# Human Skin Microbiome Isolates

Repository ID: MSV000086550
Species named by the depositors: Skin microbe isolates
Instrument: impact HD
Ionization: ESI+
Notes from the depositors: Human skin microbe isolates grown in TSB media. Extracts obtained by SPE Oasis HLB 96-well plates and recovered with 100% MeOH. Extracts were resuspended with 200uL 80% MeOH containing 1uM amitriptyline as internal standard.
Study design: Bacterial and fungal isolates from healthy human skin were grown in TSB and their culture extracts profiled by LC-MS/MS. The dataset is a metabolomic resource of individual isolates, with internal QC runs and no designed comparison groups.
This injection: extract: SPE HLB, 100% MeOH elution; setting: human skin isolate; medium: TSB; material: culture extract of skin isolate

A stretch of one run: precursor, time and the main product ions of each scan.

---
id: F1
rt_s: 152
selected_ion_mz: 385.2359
productMz: [70.0294, 84.0474, 86.0629, 110.0412, 116.0412, 120.0527, 127.0590, 128.0619, 129.0752, 136.0491, 143.0923, 155.0571, 156.0578, 169.1108, 171.0536, 171.0902, 183.1276, 197.1083, 215.1203, 216.1229, 255.1192, 272.1459]
relInt: [32, 4, 16, 6, 6, 6, 100, 6, 7, 5, 6, 87, 7, 17, 3, 4, 5, 3, 88, 11, 3, 17]

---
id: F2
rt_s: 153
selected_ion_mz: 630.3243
productMz: [70.0293, 86.0630, 120.0522, 127.0589, 129.0748, 147.0515, 155.0571, 169.1105, 171.0537, 183.1274, 189.0663, 197.1080, 211.1248, 217.1000, 226.1005, 244.1127, 245.1143, 312.1794, 318.1533, 411.2525, 627.3696, 630.3249]
relInt: [19, 13, 17, 15, 27, 21, 20, 15, 30, 20, 15, 27, 18, 40, 13, 100, 17, 24, 16, 23, 16, 19]

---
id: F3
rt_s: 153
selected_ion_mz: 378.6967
productMz: [70.0292, 84.0471, 110.0415, 120.0522, 129.0749, 166.0379, 176.0960, 178.1121, 198.1039, 209.0728, 221.1213, 223.1376, 226.1008, 234.1071, 235.1033, 244.1126, 251.1343, 263.1239, 264.1272, 336.1566, 339.1916, 364.1637]
relInt: [27, 35, 89, 18, 90, 42, 12, 10, 9, 12, 11, 21, 16, 25, 16, 14, 43, 100, 16, 9, 12, 11]

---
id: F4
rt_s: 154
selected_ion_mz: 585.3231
productMz: [70.0293, 101.0400, 115.0577, 148.0353, 155.0576, 169.1106, 171.0539, 189.0661, 197.1084, 198.1048, 214.1364, 226.1010, 227.1033, 242.1333, 325.1762, 339.1925, 371.1833, 438.2652, 469.2252, 486.2517, 487.2550, 585.3227]
relInt: [15, 14, 16, 17, 10, 22, 17, 8, 30, 24, 12, 100, 14, 9, 23, 26, 16, 11, 11, 45, 14, 33]

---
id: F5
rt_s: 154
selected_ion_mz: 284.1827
productMz: [70.0293, 84.0473, 86.0634, 101.0765, 110.0416, 115.0581, 116.0415, 120.0517, 129.0752, 130.0591, 147.0877, 148.0898, 183.1275, 184.1314, 209.1082, 211.1252, 226.1372, 227.1225, 237.0852, 244.1493, 245.1510, 265.0809]
relInt: [41, 17, 30, 3, 5, 3, 3, 3, 34, 31, 52, 3, 44, 4, 5, 11, 15, 3, 6, 100, 12, 3]

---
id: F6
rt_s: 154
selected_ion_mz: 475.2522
productMz: [70.0294, 84.0470, 86.0632, 115.0575, 116.0415, 127.0593, 129.0750, 133.0341, 136.0495, 155.0570, 157.1096, 169.1105, 171.0536, 171.0900, 189.0659, 197.1084, 215.1200, 226.1366, 233.1113, 234.1146, 261.1082, 279.1198]
relInt: [57, 18, 64, 18, 29, 21, 61, 37, 67, 27, 40, 64, 17, 17, 36, 67, 16, 19, 100, 19, 42, 34]

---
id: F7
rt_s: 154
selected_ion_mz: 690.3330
productMz: [72.0450, 127.0588, 129.0747, 155.0574, 171.0538, 187.0864, 189.0662, 201.1034, 217.0634, 226.0642, 229.1008, 244.0764, 244.1132, 246.1284, 288.1422, 294.1317, 316.1387, 344.1350, 357.1673, 375.1775, 445.1870, 560.2184]
relInt: [11, 13, 14, 18, 32, 20, 32, 11, 100, 11, 39, 15, 19, 22, 10, 24, 49, 19, 16, 13, 29, 17]

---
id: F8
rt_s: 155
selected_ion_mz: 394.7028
productMz: [84.0109, 86.0632, 102.0241, 112.0574, 130.0226, 132.0750, 157.0840, 197.1081, 199.0878, 215.1202, 227.0849, 241.1131, 242.1159, 243.1173, 258.1407, 269.1098, 286.1376, 287.1404, 354.2042, 371.2313, 372.2347, 382.2013]
relInt: [38, 62, 49, 23, 12, 70, 19, 48, 16, 10, 22, 89, 13, 48, 38, 50, 100, 15, 14, 96, 20, 13]

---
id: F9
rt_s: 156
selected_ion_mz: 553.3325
productMz: [70.0292, 86.0634, 130.0228, 147.0513, 169.1108, 183.1277, 184.1309, 197.1083, 211.1254, 212.1282, 227.0849, 244.1129, 245.1155, 292.1894, 310.2007, 343.1873, 553.3327]
relInt: [8, 2, 5, 25, 5, 19, 2, 3, 27, 4, 7, 100, 15, 3, 4, 3, 8]

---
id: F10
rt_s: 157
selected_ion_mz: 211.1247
productMz: [70.0294, 86.0635, 98.0285, 110.0302, 111.9967, 113.0421, 114.0624, 126.0508, 127.0581, 137.0444, 138.1012, 139.1055, 153.0414, 154.0491, 155.0553, 155.1296, 166.0997, 183.1275, 194.0966, 211.1247]
relInt: [31, 24, 19, 2, 5, 2, 12, 4, 5, 5, 47, 4, 18, 100, 6, 16, 2, 30, 5, 32]

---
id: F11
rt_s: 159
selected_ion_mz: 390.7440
productMz: [70.0293, 84.0471, 86.0629, 110.0416, 120.0522, 129.0752, 130.0223, 136.0489, 147.0511, 169.1107, 181.1122, 183.1280, 197.1082, 197.1444, 200.1558, 211.1255, 227.0849, 229.1372, 244.1128, 245.1152, 323.2332, 341.2449]
relInt: [29, 29, 17, 11, 19, 31, 26, 9, 60, 18, 21, 30, 13, 19, 11, 23, 21, 12, 100, 13, 16, 21]

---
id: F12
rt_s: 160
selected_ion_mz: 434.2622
productMz: [70.0292, 84.0471, 129.0750, 130.0228, 141.0764, 147.0514, 169.0744, 169.1109, 216.1157, 227.0851, 244.1129, 245.1157, 247.0948, 256.1494, 297.1794, 302.1376, 311.1598, 315.1906, 353.2096, 369.2411, 412.2480, 428.2805]
relInt: [19, 12, 57, 13, 8, 43, 9, 11, 19, 13, 100, 15, 21, 7, 12, 28, 8, 14, 10, 13, 7, 15]

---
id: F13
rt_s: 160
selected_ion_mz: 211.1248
productMz: [70.0294, 72.0093, 86.0631, 98.0291, 110.0306, 111.9968, 114.0618, 126.0509, 127.0587, 137.0439, 138.1015, 139.1041, 153.0406, 154.0492, 155.0539, 155.1302, 166.0991, 183.1274, 184.1305, 194.0961, 195.0711, 211.1250]
relInt: [83, 15, 16, 25, 6, 4, 52, 6, 8, 5, 79, 3, 14, 100, 7, 18, 18, 39, 3, 12, 8, 80]

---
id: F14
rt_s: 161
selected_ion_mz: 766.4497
productMz: [84.0472, 129.0750, 169.1107, 197.1086, 240.1180, 268.1511, 325.2125, 351.1571, 368.1847, 399.2533, 400.2566, 439.2250, 465.2415, 527.3533, 536.3165, 564.3126, 565.3153, 607.3558, 635.3514, 636.3537, 764.4333, 766.4490]
relInt: [5, 43, 20, 21, 5, 15, 6, 5, 8, 36, 9, 7, 11, 5, 10, 25, 8, 5, 16, 6, 7, 100]

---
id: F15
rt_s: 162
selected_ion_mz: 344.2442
productMz: [69.0332, 70.0292, 84.0467, 86.0633, 87.0665, 110.0412, 120.0520, 129.0753, 142.0972, 183.1276, 187.1236, 199.1601, 227.1570, 229.1371, 230.1386, 231.1530]
relInt: [4, 10, 3, 100, 6, 3, 6, 4, 2, 4, 7, 26, 2, 24, 2, 7]

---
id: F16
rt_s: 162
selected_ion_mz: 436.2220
productMz: [70.0293, 84.0473, 110.0416, 120.0523, 129.0751, 130.0781, 147.0513, 166.0376, 176.0962, 217.1151, 226.1013, 244.1132, 251.1348, 263.1239, 264.1270, 289.1456, 302.1375, 303.1408, 311.1598, 337.1407, 355.1518, 434.2156]
relInt: [25, 19, 51, 14, 100, 8, 13, 9, 14, 7, 15, 29, 11, 92, 16, 9, 29, 8, 8, 9, 8, 10]

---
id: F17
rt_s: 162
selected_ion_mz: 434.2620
productMz: [70.0293, 84.0472, 110.0416, 116.0417, 120.0524, 129.0750, 141.0766, 166.0379, 169.0745, 176.0964, 207.1310, 217.1151, 226.1017, 235.1027, 244.1130, 251.1346, 263.1241, 264.1271, 289.1446, 302.1374, 337.1403, 355.1517]
relInt: [25, 13, 45, 7, 19, 67, 14, 7, 16, 12, 7, 12, 11, 6, 16, 9, 100, 18, 8, 13, 8, 7]

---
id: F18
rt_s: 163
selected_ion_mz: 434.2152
productMz: [70.0292, 84.0471, 110.0415, 120.0522, 129.0750, 141.0761, 166.0378, 166.0629, 169.0744, 176.0961, 207.1306, 217.1152, 226.1011, 235.1028, 244.1127, 251.1342, 263.1240, 264.1271, 289.1451, 337.1400, 355.1515, 434.2154]
relInt: [25, 13, 52, 17, 60, 11, 9, 7, 12, 14, 7, 9, 13, 7, 9, 11, 100, 19, 8, 9, 7, 12]

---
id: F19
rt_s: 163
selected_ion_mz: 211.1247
productMz: [70.0292, 72.0086, 86.0628, 98.0285, 110.0299, 111.9966, 114.0620, 125.0426, 126.0516, 127.0586, 138.1013, 139.1037, 153.0410, 154.0492, 155.0529, 155.1296, 166.0991, 167.1311, 183.1277, 194.0969, 209.1092, 211.1249]
relInt: [68, 13, 7, 39, 7, 3, 45, 3, 3, 9, 93, 5, 11, 57, 3, 11, 8, 5, 35, 9, 5, 100]

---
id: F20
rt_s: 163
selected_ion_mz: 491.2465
productMz: [70.0292, 72.0452, 86.0631, 102.0242, 110.0414, 120.0522, 129.0745, 136.0492, 156.0528, 166.0628, 181.0754, 183.1275, 197.1076, 201.1032, 209.0729, 211.1247, 217.1154, 229.1002, 233.1112, 263.1238, 264.1268, 279.1199]
relInt: [21, 6, 4, 5, 3, 7, 4, 3, 3, 9, 7, 9, 3, 20, 5, 8, 4, 7, 3, 100, 22, 5]

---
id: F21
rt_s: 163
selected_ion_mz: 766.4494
productMz: [127.0588, 129.0747, 155.0571, 169.1110, 171.0537, 183.1279, 189.0662, 197.1084, 226.1010, 254.1343, 268.1509, 286.1624, 399.2521, 422.2326, 479.2564, 493.2728, 511.2852, 564.3117, 568.3074, 763.4480, 764.4335, 766.4465]
relInt: [14, 38, 29, 22, 15, 13, 12, 21, 20, 13, 18, 17, 20, 16, 17, 15, 22, 14, 28, 15, 100, 60]

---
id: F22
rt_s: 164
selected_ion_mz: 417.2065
productMz: [70.0290, 86.0264, 86.0630, 110.0414, 116.0414, 120.0521, 127.0588, 128.0622, 129.0745, 143.0562, 155.0570, 156.0593, 171.0533, 172.0922, 173.1057, 183.1273, 189.1014, 211.1251, 212.1288, 217.1166, 263.1253, 302.1576]
relInt: [11, 5, 5, 4, 7, 12, 43, 4, 3, 5, 38, 4, 6, 4, 2, 6, 2, 100, 3, 7, 3, 9]

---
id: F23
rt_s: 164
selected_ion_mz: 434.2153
productMz: [70.0292, 84.0473, 110.0416, 120.0525, 129.0751, 166.0380, 169.0743, 176.0965, 207.1309, 217.1155, 221.1216, 223.1375, 226.1010, 235.1029, 244.1129, 251.1342, 263.1241, 264.1273, 337.1402, 351.2402, 355.1516, 434.2156]
relInt: [23, 13, 52, 15, 56, 12, 8, 14, 10, 8, 8, 8, 12, 8, 9, 16, 100, 19, 9, 8, 12, 12]

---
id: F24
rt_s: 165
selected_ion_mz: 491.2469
productMz: [70.0293, 86.0633, 116.0416, 120.0524, 129.0750, 136.0493, 166.0635, 169.1104, 183.1277, 184.1311, 197.1082, 201.1035, 211.1254, 233.1113, 234.1140, 261.1082, 263.1239, 264.1273, 279.1200, 374.1980, 376.1778, 489.2658]
relInt: [54, 16, 40, 11, 12, 77, 11, 14, 86, 10, 11, 21, 75, 100, 14, 50, 100, 21, 39, 14, 15, 10]

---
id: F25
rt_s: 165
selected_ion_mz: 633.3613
productMz: [70.0293, 86.0631, 129.0749, 130.0230, 133.0343, 136.0493, 147.0513, 155.0577, 157.1096, 169.1109, 171.0540, 183.1280, 184.1313, 189.0663, 197.1087, 211.1254, 215.1203, 243.1176, 249.1436, 260.1456, 357.2038, 358.2064]
relInt: [18, 23, 19, 13, 13, 22, 58, 13, 13, 15, 17, 100, 12, 14, 23, 54, 23, 22, 20, 27, 77, 18]

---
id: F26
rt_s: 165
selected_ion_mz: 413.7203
productMz: [70.0294, 86.0632, 110.0414, 116.0419, 120.0524, 127.0590, 129.0750, 132.0543, 141.0762, 143.0925, 155.0572, 169.1106, 183.1276, 211.1248, 217.1155, 229.1156, 240.1416, 263.1242, 302.1374, 342.1933, 382.2480, 410.2439]
relInt: [37, 13, 15, 80, 20, 66, 11, 10, 10, 15, 100, 10, 14, 10, 11, 15, 11, 21, 11, 20, 12, 22]

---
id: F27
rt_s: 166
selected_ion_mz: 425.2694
productMz: [70.0293, 72.0450, 86.0634, 98.0287, 116.0416, 120.0525, 126.0275, 155.0573, 169.1107, 170.1140, 183.1278, 184.1310, 197.1083, 198.1114, 211.1252, 212.1282, 215.1204, 217.1150, 244.1492, 310.2007, 312.1799, 425.2689]
relInt: [28, 4, 12, 6, 27, 4, 6, 9, 95, 12, 81, 10, 46, 7, 100, 15, 20, 5, 4, 15, 8, 5]

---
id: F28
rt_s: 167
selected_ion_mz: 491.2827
productMz: [70.0293, 136.0494, 137.0527, 183.1277, 229.1373, 230.1403, 235.1273, 236.1302]
relInt: [13, 44, 5, 4, 100, 17, 15, 3]

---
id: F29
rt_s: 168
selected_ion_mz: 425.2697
productMz: [70.0293, 72.0458, 86.0634, 98.0285, 110.0412, 116.0419, 120.0522, 126.0277, 129.0750, 155.0574, 169.1106, 170.1139, 183.1278, 184.1308, 197.1082, 198.1113, 211.1252, 212.1282, 215.1204, 217.1148, 310.2011, 312.1797]
relInt: [34, 5, 16, 7, 4, 31, 8, 8, 6, 12, 100, 12, 85, 11, 50, 6, 98, 14, 21, 6, 13, 8]

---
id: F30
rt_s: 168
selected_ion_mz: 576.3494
productMz: [70.0293, 86.0632, 110.0415, 116.0417, 129.0754, 138.0402, 155.0578, 171.0536, 178.1123, 183.1280, 184.1307, 211.1250, 212.1275, 223.1375, 224.1403, 229.1374, 251.1345, 252.1374, 326.1964, 327.1987, 461.2823, 576.3485]
relInt: [12, 9, 42, 15, 8, 9, 6, 11, 22, 73, 10, 76, 12, 100, 15, 16, 76, 14, 34, 8, 10, 13]
